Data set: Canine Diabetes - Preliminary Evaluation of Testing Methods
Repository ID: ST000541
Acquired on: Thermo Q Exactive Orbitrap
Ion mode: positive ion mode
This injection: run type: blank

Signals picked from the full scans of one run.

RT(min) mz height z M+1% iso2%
0.07 149.9878 5.3e5 - - -
0.07 223.9879 3.7e5 - - -
0.07 125.5294 3.0e5 - - -
0.07 147.9701 2.7e5 - - -
0.07 131.0221 2.1e5 - - -
0.07 130.5088 2.1e5 - - -
0.07 131.9741 2.0e5 - - -
0.07 137.0373 1.7e5 - - -
0.07 168.4834 1.5e5 - - -
0.07 152.4775 1.3e5 - - -
0.07 94.5460 1.3e5 - - -
0.07 163.9973 1.0e5 - - -
0.08 119.0135 4.9e5 - - -
0.08 126.9718 3.2e5 - - -
0.08 156.9657 2.1e5 - - -
0.08 131.0812 2.0e5 - - -
0.08 218.9836 1.4e5 - - -
0.08 197.9919 1.2e5 - - -
0.08 249.9694 1.1e5 - - -
0.08 104.0082 8.7e4 - - -
0.08 138.4799 7.4e4 - - -
0.08 214.0029 1.1e5 - - -
0.08 128.9505 9.9e4 - - -
0.08 75.0553 7.8e4 - - -
0.08 134.0446 1.1e5 - - -
0.08 226.9743 1.1e5 - - -
0.08 138.5545 9.1e4 - - -
0.09 86.0236 1.4e5 - - -
0.09 72.0445 1.5e5 - - -
0.09 211.0020 1.2e5 - - -
0.09 186.0183 7.8e4 - - -
0.10 172.9767 3.5e5 - - -
0.10 131.5466 9.4e4 - - -
0.10 86.0964 9.2e4 - - -
0.10 97.5337 7.5e4 - - -
0.10 114.0733 3.1e5 - - -
0.10 170.1172 1.2e5 - - -
0.10 255.9433 8.6e4 - - -
0.10 95.0604 8.0e4 - - -
0.10 193.9733 7.6e4 - - -
0.10 168.1380 7.3e4 - - -
0.11 104.5233 9.1e4 - - -
0.11 98.0601 2.7e5 - - -
0.11 97.0396 2.5e5 - - -
0.12 124.0396 3.2e5 - - -
0.12 108.0444 2.9e5 - - -
0.12 80.0495 2.3e5 - - -
0.12 96.0444 1.9e5 - - -
0.12 217.9978 1.2e5 - - -
0.12 125.0497 7.3e4 - - -
0.12 112.1120 7.2e4 - - -
0.12 129.1271 4.9e5 - - -
0.12 156.1017 2.2e5 - - -
0.12 72.0808 1.2e5 - - -
0.12 118.0413 9.1e4 - - -
0.12 132.0569 7.3e4 - - -
0.12 128.0888 7.3e4 - - -
0.13 84.0444 2.5e5 - - -
0.13 138.0548 1.2e5 - - -
0.13 124.0508 8.3e4 - - -
0.13 120.0387 1.6e5 - - -
0.13 126.0386 8.5e4 - - -
0.13 184.1328 8.3e4 - - -
0.14 102.0629 5.5e5 - - -
0.14 154.1225 1.1e5 - - -
0.14 134.0542 7.6e4 - - -
0.14 83.0492 5.7e5 - - -
0.14 122.0600 3.0e5 - - -
0.14 144.1016 2.2e5 - - -
0.14 96.0555 7.2e4 - - -
0.15 86.0600 5.5e5 - - -
0.15 121.0647 3.3e5 - - -
0.15 142.0861 3.1e5 - - -
0.15 126.0992 2.3e5 - - -
0.15 136.0757 1.3e5 - - -
0.15 125.0347 1.2e5 - - -
0.15 142.0613 9.4e4 - - -
0.15 170.0808 7.4e4 - - -
0.15 112.0756 2.9e5 - - -
0.15 158.1174 1.2e5 - - -
0.15 70.0652 8.8e4 - - -
0.15 105.0449 7.7e4 - - -
0.15 71.0492 5.3e5 - - -
0.15 176.9716 4.6e5 - - -
0.15 157.1584 4.1e5 1 12 -
0.15 100.0756 3.8e5 - - -
0.15 171.1739 3.6e5 1 13 -
0.15 126.0548 2.9e5 - - -
0.15 76.0393 1.8e5 - - -
0.15 154.0860 1.6e5 - - -
0.15 115.0575 1.5e5 - - -
0.15 135.0438 1.0e5 - - -
0.15 168.1016 1.0e5 - - -
0.16 169.1583 4.2e5 - - -
0.16 97.1012 3.8e5 - - -
0.16 89.0597 3.2e5 - - -
0.16 115.0502 2.1e5 - - -
0.16 101.0704 1.3e5 - - -
0.16 175.0962 8.2e4 - - -
0.16 94.0054 3.3e5 - - -
